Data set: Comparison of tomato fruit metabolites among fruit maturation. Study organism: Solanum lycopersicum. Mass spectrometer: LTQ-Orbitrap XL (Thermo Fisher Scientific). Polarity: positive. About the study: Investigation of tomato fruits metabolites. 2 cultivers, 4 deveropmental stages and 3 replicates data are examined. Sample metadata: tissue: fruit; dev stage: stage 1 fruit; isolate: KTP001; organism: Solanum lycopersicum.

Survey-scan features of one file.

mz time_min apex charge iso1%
578.333 15.61 3.8e4 - -
408.223 15.61 3.3e4 - -
380.191 15.64 1.4e5 1 21
201.112 15.64 1.3e5 1 11
183.102 15.64 1.2e5 - -
199.301 15.64 5.9e4 - -
351.715 15.64 5.6e4 - -
520.333 15.64 4.4e4 - -
578.249 15.64 3.5e4 - -
578.261 15.68 4.4e4 - -
327.096 15.74 5.3e4 - -
578.075 15.77 4.9e4 - -
578.108 15.77 4.4e4 - -
199.293 15.80 5.5e4 - -
577.943 15.80 3.7e4 - -
312.123 15.80 3.7e4 - -
578.172 15.83 4.3e4 - -
235.187 15.86 4.6e4 - -
199.299 15.93 7.1e4 - -
235.176 15.93 6.2e4 - -
235.184 15.96 4.9e4 - -
289.164 15.96 4.4e4 - -
414.233 15.99 4.0e4 - -
127.039 16.02 1.8e5 - -
327.098 16.02 5.2e4 - -
468.244 16.02 5.1e4 - -
268.209 16.05 4.0e4 - -
578.126 16.07 5.9e4 - -
199.302 16.10 6.4e4 - -
327.087 16.10 5.3e4 - -
468.205 16.10 4.3e4 - -
190.062 16.10 3.7e4 - -
190.050 16.10 3.3e4 - -
430.171 16.13 6.7e4 - -
269.199 16.13 3.6e4 - -
250.191 16.16 2.3e5 1 14
265.143 16.16 1.3e5 1 14
400.244 16.16 1.2e5 1 21
413.144 16.16 4.5e4 - -
444.223 16.16 3.5e4 - -
689.335 16.18 6.4e4 1 25
578.219 16.18 3.5e4 - -
190.047 16.18 3.3e4 - -
567.350 16.30 3.8e4 - -
303.090 16.33 8.6e4 - -
597.182 16.33 3.4e4 - -
148.638 16.36 5.3e4 - -
578.338 16.39 3.7e4 - -
327.092 16.48 4.9e4 - -
627.382 16.48 3.9e4 - -
578.105 16.48 3.9e4 - -
199.299 16.54 6.9e4 - -
533.259 16.54 5.8e4 1 39
327.080 16.54 5.7e4 - -
235.176 16.54 4.3e4 - -
578.126 16.54 4.2e4 - -
578.260 16.54 3.7e4 - -
302.232 16.54 3.3e4 - -
578.138 16.54 3.3e4 - -
371.206 16.57 3.3e4 - -
348.186 16.63 1.0e5 2 40
465.103 16.63 6.3e4 - -
578.272 16.63 3.8e4 - -
578.238 16.63 3.4e4 - -
303.050 16.66 2.2e5 1 16
578.083 16.66 4.6e4 - -
199.303 16.69 5.4e4 - -
578.116 16.69 3.7e4 - -
348.274 16.72 1.1e5 1 17
235.186 16.72 3.9e4 - -
304.248 16.76 1.6e5 1 21
327.071 16.76 4.8e4 - -
199.299 16.79 6.6e4 - -
578.403 16.79 3.6e4 - -
327.058 16.82 5.1e4 - -
272.186 16.82 4.3e4 - -
223.119 16.85 2.5e5 1 11
434.238 16.85 3.7e4 - -
538.228 16.94 2.0e5 1 28
503.191 16.94 1.0e5 1 36
323.128 16.94 3.7e4 - -
578.303 16.97 4.1e4 - -
446.181 17.00 5.8e4 - -
284.128 17.00 5.2e4 - -
327.084 17.00 5.2e4 - -
578.412 17.00 5.1e4 - -
127.039 17.03 1.8e5 - -
315.134 17.03 1.1e5 1 12
199.300 17.03 6.9e4 - -
578.251 17.03 4.1e4 - -
578.323 17.03 4.1e4 - -
304.212 17.03 3.6e4 - -
466.192 17.06 3.7e4 - -
436.218 17.09 1.2e5 - -
462.176 17.09 9.9e4 - -
135.117 17.09 3.6e4 - -
401.181 17.09 3.3e4 - -
388.160 17.16 9.2e4 - -
327.071 17.16 5.8e4 - -
327.065 17.19 3.9e4 - -
